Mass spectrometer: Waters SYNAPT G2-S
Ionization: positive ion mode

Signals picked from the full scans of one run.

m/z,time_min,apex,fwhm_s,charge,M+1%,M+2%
388.387,16.68,4.9e2,13,-,-,-
516.236,16.68,4.7e2,14,-,-,-
202.177,16.68,4.3e2,6,-,-,-
221.080,16.68,3.9e2,3,-,-,-
910.225,16.68,4.5e2,2,-,-,-
269.094,16.70,5.6e2,28,-,-,-
1058.292,16.72,4.9e2,7,-,-,-
430.082,16.72,4.5e2,14,-,-,-
763.213,16.76,7.4e2,10,-,-,-
503.093,16.84,4.9e2,8,-,-,-
307.124,16.84,4.0e2,12,-,-,-
570.587,16.85,6.7e2,16,1,51,-
346.127,16.85,4.6e2,2,-,-,-
402.403,16.85,4.5e2,17,-,-,-
202.177,16.87,5.7e2,5,-,-,-
269.097,16.87,5.7e2,15,-,-,-
346.342,16.87,4.3e2,14,-,-,-
346.304,16.87,5.0e2,8,-,-,-
341.010,16.87,4.2e2,8,-,-,-
538.154,16.87,6.6e2,14,-,-,-
710.196,16.90,5.2e2,20,1,50,-
984.247,16.91,6.6e2,6,-,-,-
1059.263,16.92,4.4e2,4,-,-,-
208.094,16.94,4.2e2,21,-,-,-
1023.288,16.97,5.1e2,5,-,-,-
519.132,16.97,4.1e2,4,-,-,-
688.194,17.02,6.5e2,12,-,-,-
1058.287,17.03,7.1e2,12,1,63,-
763.204,17.03,5.3e2,3,-,-,-
332.298,17.04,4.8e2,3,-,-,-
488.501,17.07,4.4e2,15,-,-,-
1133.285,17.09,4.4e2,8,-,-,-
285.326,17.13,4.1e2,10,-,-,-
402.407,17.13,6.1e2,11,-,-,-
516.234,17.13,5.1e2,18,-,-,-
226.104,17.13,4.4e2,9,-,-,-
503.099,17.14,6.0e2,15,-,-,-
324.147,17.14,4.0e2,10,-,-,-
763.202,17.23,4.8e2,10,-,-,-
570.588,17.23,5.8e2,11,-,-,-
688.196,17.26,6.6e2,8,-,-,-
818.343,17.26,4.1e2,7,-,-,-
346.126,17.29,4.0e2,1,-,-,-
333.035,17.30,4.0e2,7,-,-,-
402.403,17.30,5.7e2,31,-,-,-
332.903,17.30,4.3e2,5,-,-,-
149.024,17.34,8.3e2,31,-,-,-
388.389,17.34,5.8e2,5,-,-,-
376.350,17.34,5.3e2,19,-,-,-
415.032,17.34,4.2e2,16,-,-,-
343.290,17.34,4.2e2,9,-,-,-
551.497,17.34,4.2e2,6,-,-,-
911.231,17.35,5.9e2,9,-,-,-
341.013,17.35,5.0e2,12,-,-,-
710.187,17.35,4.5e2,8,-,-,-
280.094,17.36,5.1e2,14,-,-,-
1059.272,17.44,5.6e2,12,-,-,-
613.182,17.51,4.8e2,6,-,-,-
332.914,17.51,4.6e2,5,-,-,-
415.029,17.52,4.9e2,26,-,-,-
327.376,17.53,6.1e2,4,-,-,-
943.297,17.53,4.6e2,3,-,-,-
710.195,17.56,4.8e2,59,-,-,-
985.259,17.56,7.5e2,26,-,-,-
984.275,17.56,5.1e2,6,-,-,-
538.149,17.57,5.4e2,8,-,-,-
430.085,17.57,5.0e2,9,-,-,-
324.147,17.57,4.9e2,11,-,-,-
374.337,17.57,4.3e2,14,-,-,-
551.630,17.58,5.3e2,4,-,-,-
1133.306,17.58,4.1e2,9,-,-,-
837.218,17.63,5.6e2,7,-,-,-
570.588,17.68,7.3e2,25,-,-,-
346.306,17.68,6.3e2,11,-,-,-
763.204,17.68,5.6e2,12,-,-,-
280.092,17.68,5.0e2,22,-,-,-
911.245,17.69,6.7e2,9,-,-,-
947.268,17.69,4.0e2,13,-,-,-
986.262,17.69,4.2e2,10,-,-,-
341.012,17.74,6.9e2,4,-,-,-
1059.288,17.74,5.6e2,16,-,-,-
539.153,17.74,4.5e2,8,-,-,-
837.226,17.75,6.4e2,13,-,-,-
1132.309,17.78,4.8e2,3,-,-,-
282.047,17.78,4.4e2,24,-,-,-
571.592,17.78,4.0e2,6,-,-,-
984.274,17.78,5.8e2,6,-,-,-
332.935,17.78,4.8e2,5,-,-,-
1058.261,17.80,5.3e2,8,-,-,-
202.178,17.80,4.3e2,8,-,-,-
516.533,17.84,7.4e2,22,-,-,-
215.253,17.84,4.6e2,44,-,-,-
332.972,17.84,4.1e2,6,-,-,-
402.403,17.90,6.2e2,18,-,-,-
1133.291,17.91,6.1e2,8,1,29,-
183.191,17.91,3.9e2,16,-,-,-
202.175,17.92,4.2e2,6,-,-,-
1132.305,17.95,4.9e2,4,-,-,-
984.245,17.96,5.2e2,5,-,-,-
614.172,18.01,5.0e2,18,-,-,-
836.210,18.01,4.2e2,9,-,-,-
324.151,18.01,5.6e2,14,-,-,-
332.299,18.09,6.1e2,9,-,-,-
1133.299,18.09,5.2e2,13,-,-,-
503.099,18.11,8.1e2,29,-,-,-
614.171,18.12,6.2e2,5,-,-,-
688.194,18.12,7.5e2,12,-,-,-
985.248,18.12,4.8e2,13,-,-,-
221.081,18.14,4.4e2,30,-,-,-
332.973,18.14,4.1e2,5,-,-,-
551.626,18.16,6.3e2,5,-,-,-
376.352,18.18,5.4e2,11,-,-,-
1059.266,18.21,5.3e2,3,-,-,-
1059.278,18.21,6.5e2,28,1,51,-
356.065,18.21,6.0e2,13,-,-,-
202.177,18.21,4.6e2,34,-,-,-
429.081,18.22,7.7e2,18,-,-,-
230.242,18.22,6.9e2,5,1,24,-
614.174,18.23,6.9e2,5,-,-,-
911.232,18.30,4.0e2,5,1,72,-
753.226,18.31,4.5e2,7,-,-,-
911.243,18.31,5.7e2,17,-,-,-
1058.289,18.35,6.5e2,9,-,-,-
320.289,18.35,4.1e2,8,-,-,-
984.248,18.39,7.9e2,10,-,-,-
1133.292,18.39,5.3e2,13,-,-,-
763.203,18.42,5.7e2,26,-,-,-
332.985,18.42,3.9e2,6,-,-,-
1132.282,18.43,5.1e2,9,-,-,-
332.931,18.43,4.2e2,3,-,-,-
307.124,18.43,4.7e2,38,-,-,-
721.496,18.43,4.0e2,8,-,-,-
215.255,18.44,4.7e2,7,-,-,-
519.130,18.44,4.3e2,6,-,-,-
984.278,18.49,4.6e2,9,-,-,-
333.049,18.49,4.3e2,7,-,-,-
388.391,18.51,4.7e2,4,-,-,-
763.211,18.52,8.1e2,7,1,39,-
948.270,18.52,4.9e2,24,-,-,-
124.085,18.52,4.9e2,20,-,-,-
911.235,18.56,5.0e2,13,-,-,-
202.178,18.56,4.3e2,9,-,-,-
429.085,18.57,6.7e2,11,-,-,-
341.011,18.60,5.6e2,6,-,-,-
570.583,18.60,4.7e2,5,-,-,-
208.095,18.61,4.3e2,5,-,-,-
571.590,18.61,4.2e2,39,-,-,-
947.269,18.62,4.0e2,7,-,-,-
911.247,18.62,4.0e2,11,-,-,-
985.257,18.64,6.0e2,5,-,-,-
341.013,18.66,4.8e2,7,-,-,-
202.177,18.68,5.0e2,10,-,-,-
268.259,18.73,4.9e2,53,-,-,-
182.080,18.74,5.3e2,11,-,-,-
364.314,18.76,4.1e2,3,-,-,-
722.497,18.77,5.0e2,3,-,-,-
542.561,18.77,4.8e2,11,-,-,-
333.038,18.77,4.6e2,16,-,-,-
710.193,18.78,6.5e2,6,1,46,-
333.060,18.78,5.6e2,1,-,-,-
763.200,18.78,5.3e2,1,-,-,-
503.100,18.79,7.7e2,10,-,-,-
269.095,18.79,7.4e2,16,-,-,-
332.965,18.79,5.4e2,11,-,-,-
873.246,18.79,4.9e2,5,-,-,-
215.254,18.79,4.5e2,9,-,-,-
985.264,18.82,4.2e2,18,-,-,-
1133.296,18.82,5.3e2,13,-,-,-
614.179,18.82,4.5e2,13,-,-,-
1059.290,18.86,4.0e2,2,-,-,-
332.934,18.87,4.9e2,5,-,-,-
763.206,18.87,5.9e2,27,-,-,-
332.984,18.87,4.4e2,7,-,-,-
341.011,18.88,4.8e2,9,1,35,-
1023.284,18.92,5.3e2,8,-,-,-
1021.280,18.92,4.2e2,10,1,85,-
911.241,18.95,6.2e2,9,-,-,-
332.297,18.95,4.5e2,7,-,-,-
376.353,19.03,5.5e2,4,-,-,-
488.497,19.03,5.7e2,6,-,-,-
269.298,19.04,5.6e2,4,-,-,-
332.946,19.05,4.7e2,7,-,-,-
1058.290,19.07,4.4e2,12,-,-,-
402.402,19.08,7.3e2,11,-,-,-
985.251,19.08,5.5e2,8,-,-,-
324.149,19.08,5.1e2,11,-,-,-
614.171,19.08,5.0e2,15,1,40,-
1133.306,19.08,4.6e2,6,-,-,-
280.092,19.09,5.3e2,51,-,-,-
1059.276,19.09,4.3e2,10,-,-,-
947.274,19.14,7.9e2,8,1,93,85
984.267,19.15,7.6e2,8,-,-,-
689.186,19.15,4.2e2,25,-,-,-
253.116,19.20,4.5e2,11,-,-,-
504.101,19.20,4.5e2,5,-,-,-
874.250,19.20,4.4e2,42,1,41,-
721.494,19.20,4.4e2,10,-,-,-
180.099,19.21,4.0e2,6,-,-,-
376.350,19.21,4.3e2,29,-,-,-
544.899,19.25,5.0e2,5,-,-,-
